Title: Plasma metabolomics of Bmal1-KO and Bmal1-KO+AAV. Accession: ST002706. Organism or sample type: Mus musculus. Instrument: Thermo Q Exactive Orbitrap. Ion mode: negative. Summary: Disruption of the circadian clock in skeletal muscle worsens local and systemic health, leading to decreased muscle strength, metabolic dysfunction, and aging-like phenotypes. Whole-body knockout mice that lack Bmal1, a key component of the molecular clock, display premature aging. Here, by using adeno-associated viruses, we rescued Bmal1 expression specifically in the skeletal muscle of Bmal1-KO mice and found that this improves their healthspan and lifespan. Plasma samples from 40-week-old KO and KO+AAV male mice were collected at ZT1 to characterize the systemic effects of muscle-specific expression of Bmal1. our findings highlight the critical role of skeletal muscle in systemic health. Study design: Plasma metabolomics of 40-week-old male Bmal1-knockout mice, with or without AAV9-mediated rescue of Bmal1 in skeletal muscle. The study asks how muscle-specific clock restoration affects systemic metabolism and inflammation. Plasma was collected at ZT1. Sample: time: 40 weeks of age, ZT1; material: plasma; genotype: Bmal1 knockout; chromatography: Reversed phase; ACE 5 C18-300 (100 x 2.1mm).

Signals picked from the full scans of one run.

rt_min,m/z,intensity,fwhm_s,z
0.05,116.928,6.8e7,1,-
0.05,117.928,7.7e6,1,-
0.05,114.934,3.6e6,1,-
0.05,118.926,1.9e6,1,-
0.05,115.921,2.9e6,1,-
0.05,144.923,2.3e6,1,-
0.05,173.926,1.4e6,1,-
0.06,802.559,2.1e6,1,1
0.06,830.590,1.8e6,1,1
0.06,826.559,1.5e6,1,1
0.06,132.868,1.3e6,1,-
0.06,134.865,1.3e6,1,-
0.07,146.938,1.2e7,1,1
0.07,190.928,1.1e7,2,1
0.07,308.863,2.7e6,1,1
0.07,102.948,1.6e6,1,1
0.07,336.858,1.5e6,1,1
0.31,89.024,2.0e6,36,1
0.37,88.987,3.1e6,36,-
0.63,402.916,1.2e6,2,1
0.64,174.956,1.3e7,4,1
0.64,288.936,5.2e6,3,1
0.64,272.958,4.6e6,3,1
0.64,130.983,2.1e6,4,1
0.64,304.913,1.7e6,3,1
0.64,146.961,1.0e6,3,1
0.64,114.988,1.0e6,4,1
0.64,158.978,1.7e7,4,1
0.65,356.923,9.4e5,2,1
0.65,242.943,3.0e6,1,1
0.66,226.965,5.9e6,2,1
0.66,294.953,3.7e6,2,1
0.66,310.930,1.7e6,1,1
0.66,430.927,1.0e6,1,1
0.66,362.940,4.1e6,1,1
0.66,378.916,2.3e6,2,1
0.66,91.003,2.2e6,40,1
0.66,446.903,1.1e6,1,1
0.66,200.965,9.5e5,2,1
0.66,514.891,9.3e5,1,1
0.66,520.909,2.3e6,3,1
0.66,588.896,1.5e6,3,1
0.67,452.922,4.0e6,3,-
0.67,740.845,9.4e5,2,1
0.68,384.934,6.5e6,3,1
0.68,604.870,2.5e6,3,1
0.69,400.908,6.4e6,2,1
0.69,468.896,6.0e6,2,1
0.69,536.883,4.2e6,2,1
0.69,484.870,4.1e6,2,1
0.69,552.857,3.4e6,2,1
0.69,620.844,2.9e6,2,1
0.69,688.832,1.8e6,2,1
0.69,756.819,1.5e6,2,1
0.69,672.858,1.5e6,2,1
0.69,704.805,1.4e6,2,1
0.69,772.793,1.2e6,2,1
0.69,840.780,9.3e5,2,1
0.69,824.807,8.9e5,2,1
0.69,248.960,3.0e7,3,1
0.69,180.973,1.9e7,3,1
0.69,316.947,1.7e7,3,1
0.69,264.934,1.0e7,2,1
0.69,332.921,9.6e6,2,1
0.69,348.895,3.1e6,2,1
0.69,416.882,2.8e6,2,1
0.69,196.946,2.7e6,2,1
0.69,636.818,1.6e6,2,1
0.69,568.831,1.5e6,2,1
0.69,500.844,1.4e6,2,1
0.69,112.985,8.1e7,3,1
0.69,128.959,6.2e6,2,1
0.69,280.908,1.6e6,2,1
0.70,526.854,9.4e5,1,-
0.70,542.828,9.3e5,1,-
0.70,238.931,8.4e6,1,1
0.70,306.918,5.2e6,1,1
0.70,322.892,3.3e6,1,-
0.70,390.879,1.8e6,1,-
0.70,374.906,1.5e6,1,-
0.70,324.889,1.3e6,1,-
0.70,458.867,1.3e6,1,-
0.70,256.902,1.3e6,1,-
0.70,474.841,1.0e6,1,-
0.70,338.866,1.0e6,1,-
0.70,442.893,8.9e5,1,-
0.70,406.853,8.6e5,1,-
0.70,170.944,4.6e6,1,-
0.70,296.890,3.5e6,1,-
0.70,254.905,3.1e6,1,-
0.70,298.887,2.4e6,1,-
0.70,314.861,1.8e6,1,-
0.70,172.941,1.5e6,1,-
0.70,380.851,1.0e6,1,-
0.70,364.877,8.8e5,1,-
0.71,228.902,4.5e6,1,-
0.71,286.861,3.0e6,1,-
0.71,230.899,2.8e6,1,-
0.71,312.864,2.6e6,1,-
0.71,244.876,2.1e6,1,-
0.71,246.873,1.8e6,1,-
0.71,328.837,9.3e5,1,-
0.71,102.956,3.0e7,3,1
0.71,304.832,2.7e6,2,-
0.71,160.915,2.7e6,3,-
0.71,288.858,2.7e6,1,-
0.71,302.835,2.5e6,2,-
0.71,320.806,1.1e6,3,-
0.71,306.829,1.1e6,2,-
0.71,290.855,8.9e5,1,-
0.71,278.829,3.2e6,2,-
0.71,218.874,3.1e6,3,-
0.71,220.871,3.1e6,3,-
0.71,276.832,2.6e6,2,-
0.71,162.912,1.8e6,3,-
0.71,280.826,1.6e6,2,-
0.71,318.808,1.2e6,3,-
0.71,222.868,9.4e5,3,-
0.72,234.847,2.5e6,3,-
0.72,294.803,4.6e6,3,-
0.72,292.806,3.4e6,3,-
0.72,270.798,2.8e6,4,-
0.72,236.845,2.6e6,3,-
0.72,268.801,4.3e6,4,-
0.72,210.842,3.8e6,4,-
0.72,368.735,1.2e6,2,-
0.72,272.795,9.4e5,4,-
0.72,352.762,8.9e5,2,-
0.73,208.845,3.0e6,4,-
0.73,296.800,2.4e6,3,-
0.73,212.839,1.8e6,4,-
0.73,92.927,6.8e7,4,-
0.73,94.924,4.4e7,4,-
0.73,284.774,8.1e6,4,-
0.73,300.748,7.4e6,4,-
0.73,96.922,7.0e6,4,-
0.73,286.771,5.9e6,4,-
0.73,226.816,5.4e6,4,-
0.73,302.745,5.3e6,4,-
0.73,282.777,5.1e6,4,-
0.73,298.751,4.2e6,4,-
0.73,224.819,3.9e6,4,-
0.73,310.777,3.5e6,2,-
0.73,228.813,2.8e6,4,-
0.73,288.769,2.1e6,4,-
0.73,312.774,1.9e6,3,-
0.73,304.743,1.9e6,4,-
0.73,376.678,1.2e6,4,-
0.73,508.569,9.3e5,3,-
0.73,108.902,3.6e7,5,-
0.73,110.899,2.8e7,5,-
0.73,112.896,5.5e6,5,-
0.73,242.790,3.4e6,5,-
0.73,316.722,3.2e6,3,-
0.73,318.719,2.4e6,3,-
0.73,244.787,1.9e6,5,-
0.73,384.709,9.6e5,2,-
0.73,502.624,8.6e5,2,-
0.73,240.793,2.4e6,5,-
0.73,314.725,1.7e6,3,-
0.73,258.763,1.2e6,5,-
0.73,320.717,1.0e6,3,-
0.73,256.767,8.7e5,3,-
0.74,308.780,2.5e6,2,-
0.74,326.750,1.5e6,2,-
0.74,250.821,1.4e6,2,-
0.74,324.753,1.0e6,2,-
0.74,191.994,1.0e6,2,-
0.74,328.748,8.6e5,2,-
0.74,118.930,5.6e6,3,-
0.74,252.818,1.5e6,2,-
0.74,222.049,9.8e5,1,-
0.74,120.928,2.1e6,3,-
0.75,179.056,5.3e7,1,1
0.75,225.061,1.7e7,1,1
0.75,89.024,1.5e7,1,-
0.75,154.062,1.3e7,1,1
0.75,161.045,9.2e6,1,1
0.75,119.035,7.8e6,1,1
0.75,113.024,7.5e6,1,1
0.75,101.024,5.9e6,1,-
0.75,143.035,5.7e6,1,1
0.75,71.013,2.9e6,1,-
0.75,131.035,2.1e6,1,-
0.75,149.045,1.7e6,1,-
0.75,87.008,1.4e6,1,-
0.75,88.040,1.1e6,1,-
0.75,118.051,5.3e6,1,-
0.75,492.595,1.0e6,3,-
0.75,325.124,1.0e6,3,-
0.76,374.680,1.5e6,3,-
0.76,432.639,1.4e6,2,-
0.76,416.665,1.1e6,2,-
0.76,476.621,9.1e5,4,-
0.76,356.710,8.9e5,4,-
0.76,150.886,7.8e6,6,-
0.76,152.883,7.7e6,6,-
0.76,266.804,2.6e6,4,-
0.76,154.880,2.4e6,6,-
0.76,358.707,1.9e6,4,-
0.76,360.704,1.7e6,2,-
0.76,342.733,1.5e6,2,-
0.76,418.662,1.4e6,2,-
0.76,344.729,1.3e6,2,-
0.76,434.636,1.2e6,3,-
0.76,362.701,8.8e5,4,-
0.76,203.020,2.1e6,2,-
0.76,373.812,9.5e5,2,-
0.77,166.860,7.4e6,3,-
0.77,168.857,7.3e6,4,-
0.77,170.855,3.0e6,3,-
0.77,239.924,1.1e6,2,-
0.77,255.897,9.6e5,2,-
0.77,389.786,8.6e5,2,-
0.77,124.007,3.1e7,2,1
0.77,145.062,1.3e7,3,1
0.77,181.966,8.6e6,2,-
0.77,197.940,3.3e6,2,-
0.77,183.962,3.3e6,2,-
0.77,182.834,3.3e6,4,-
0.77,189.988,2.1e6,3,-
0.77,199.936,1.3e6,2,-
0.77,288.965,1.1e6,3,-
0.77,155.011,9.9e5,2,-
0.77,364.894,9.3e5,3,-
0.77,304.071,9.1e5,2,-
0.78,184.831,3.6e6,3,-
0.78,227.944,1.2e6,2,-
0.78,211.971,1.2e6,2,-
0.78,215.361,9.7e5,2,-
0.78,215.032,8.9e8,3,1
0.78,218.032,2.1e7,3,1
0.78,132.030,1.3e7,3,1
0.78,195.051,3.7e6,3,1
0.78,260.979,3.5e6,3,1
0.78,258.982,3.1e6,3,1
0.78,193.035,2.1e6,2,-
0.78,78.918,1.3e6,4,-
0.78,175.024,1.3e6,3,-
0.78,290.962,8.6e5,3,-
0.79,124.991,6.8e6,3,-
0.79,213.017,5.0e6,4,-
0.79,80.974,4.8e6,4,-
0.79,223.045,3.4e6,2,1
0.79,82.971,2.3e6,4,-
0.79,177.040,1.9e6,3,-
0.79,186.829,1.5e6,3,-
0.79,197.022,1.2e6,2,-
0.79,247.023,1.1e6,2,-
0.79,154.012,9.1e5,2,-
0.79,147.030,1.0e6,4,-
0.79,367.104,2.0e7,3,1
0.79,366.108,4.7e6,3,-
0.79,337.124,1.7e6,2,1
0.79,241.029,1.4e6,2,-
0.80,80.916,1.6e6,4,-
0.80,152.995,2.4e6,3,-
0.80,146.046,2.4e6,3,1
0.80,165.040,1.8e6,4,-
0.80,242.051,9.6e5,3,-
0.81,157.061,2.6e6,3,-
0.81,292.072,3.0e6,3,1
0.81,242.079,1.3e6,3,-
0.81,199.969,1.3e6,5,-
0.81,72.992,8.9e5,4,-
0.81,88.987,2.2e6,2,-
0.81,257.054,1.3e6,3,-
0.82,203.067,8.1e7,4,1
0.82,276.999,1.1e6,4,-
0.82,139.984,1.9e6,2,-
0.82,225.049,1.5e6,4,1
0.82,298.981,1.3e6,4,-
0.82,263.022,9.4e5,4,-
0.83,210.065,1.2e6,3,1
0.83,261.025,2.8e6,4,-
0.83,131.082,1.8e6,3,1
0.83,283.007,1.3e6,4,-
0.83,232.046,1.2e6,3,-
0.83,174.088,1.0e7,3,1
0.83,135.030,7.3e6,3,1
0.84,233.077,1.5e6,4,1
0.84,126.905,3.6e7,3,-
0.84,214.997,9.3e6,2,1
0.84,161.009,5.9e6,2,1
0.84,196.986,2.1e6,2,1
0.84,142.998,2.0e6,2,1
0.84,115.003,1.0e6,2,-
0.84,99.008,1.3e6,3,-
0.85,185.022,1.6e6,3,1
0.86,193.013,5.0e6,2,1
0.86,171.077,4.3e6,3,1
0.86,114.031,1.3e6,3,-
0.86,160.842,1.1e6,2,-
0.86,162.839,1.0e6,3,-
0.86,288.927,9.2e5,3,-
0.86,157.036,4.9e7,3,1
0.86,256.059,1.3e6,6,-
0.87,159.077,7.0e6,3,1
0.87,129.019,5.9e6,4,-
0.87,191.019,9.1e6,4,1
0.88,199.038,5.3e7,3,1
0.88,197.808,9.5e5,5,-
0.89,283.054,1.4e6,5,1
0.89,105.019,5.4e6,3,1
0.89,209.066,4.8e6,3,1
0.92,335.047,3.1e6,2,1
0.92,351.020,3.0e6,2,1
0.92,75.008,2.7e6,3,1
0.92,408.979,1.0e6,2,1
0.92,149.045,3.1e6,5,1
0.92,269.054,2.0e6,2,1
0.93,159.010,1.4e6,2,-
0.93,233.077,1.0e6,4,1
0.93,310.982,9.4e5,2,1
0.93,295.006,8.7e5,1,-
0.93,217.082,2.4e7,2,1
0.93,261.072,1.1e7,7,1
0.93,88.987,3.1e6,8,-
0.93,171.077,1.4e6,3,1
0.93,313.065,1.7e7,13,-
0.93,329.038,7.6e6,13,1
0.93,237.049,6.9e6,3,1
0.93,253.022,2.7e6,2,1
0.93,567.094,2.1e6,2,-
0.94,643.110,1.7e6,12,1
0.94,551.120,1.7e6,3,1
0.94,491.079,1.2e6,2,1
0.94,87.008,9.3e5,1,-
0.94,475.105,9.7e5,2,-
0.95,469.097,3.1e6,2,1
0.95,314.068,1.9e6,13,1
0.95,453.123,5.6e6,3,1
0.95,529.139,2.9e6,4,1
0.95,259.057,8.6e5,3,-
0.95,215.067,2.6e8,4,1
0.95,247.093,2.3e6,9,-
0.95,545.112,1.4e6,4,1
0.96,431.141,7.0e6,3,1
0.96,226.082,9.1e5,3,-
0.96,88.040,1.3e6,5,-
0.96,130.062,9.9e5,3,-
0.97,291.083,8.7e8,7,1
0.97,343.994,1.7e7,3,1
0.97,315.041,1.3e7,4,1
0.97,91.003,2.2e6,10,-
0.97,89.024,2.0e6,1,-
0.97,341.998,1.1e6,3,-
0.97,201.087,1.4e6,7,1
0.98,583.173,4.0e6,7,-
0.98,294.091,1.6e6,7,-
0.98,273.073,1.4e6,6,-
0.99,335.047,8.0e6,4,1
0.99,91.003,2.2e6,1,-
0.99,627.137,1.7e6,12,-
1.00,389.050,2.0e6,8,1
1.00,132.030,5.9e6,3,1
1.00,152.986,2.4e6,3,-
1.01,91.003,2.2e6,1,-
1.01,452.187,1.2e6,3,1
1.01,210.991,2.7e6,4,1
1.01,228.992,1.6e6,3,-
1.01,352.995,1.2e6,5,1
1.02,226.996,5.0e6,3,1
1.02,171.077,1.6e6,3,1
1.02,919.226,9.3e5,8,1
1.02,119.035,1.6e7,4,1
1.02,584.175,9.7e5,7,-
1.03,166.017,1.2e7,3,-
1.03,605.154,1.0e7,10,1
1.03,458.108,4.1e6,3,1
1.04,621.129,5.5e6,9,1
1.05,87.008,1.4e7,6,-
1.05,102.019,8.5e6,3,1
1.06,173.093,1.7e6,4,1
1.06,112.937,8.9e5,10,-
1.07,196.028,1.9e6,3,1
1.08,217.046,1.1e6,4,-
1.10,351.020,1.3e6,6,1
1.10,173.056,1.1e6,3,1
1.13,133.014,3.2e7,5,1
1.13,115.003,4.7e6,5,-
1.14,474.097,9.2e5,4,-
1.15,182.007,9.0e5,4,1
1.15,231.062,1.4e6,4,-
1.15,217.983,8.9e5,4,1
1.16,229.083,1.3e6,5,-
1.17,160.025,9.8e7,5,1
1.17,116.035,7.4e6,5,1
1.17,146.046,2.6e6,3,1
1.18,91.003,2.5e6,18,-
1.19,116.071,5.0e6,3,1
1.19,184.059,1.1e6,3,1
1.19,125.018,7.0e6,3,1
1.19,228.081,6.0e6,3,-
1.19,191.019,2.7e6,3,1
1.19,264.057,2.2e6,3,1
1.19,169.007,1.4e6,3,1
1.21,152.986,1.2e6,3,1
1.21,112.985,4.9e7,3,1
1.21,176.056,1.3e6,3,1
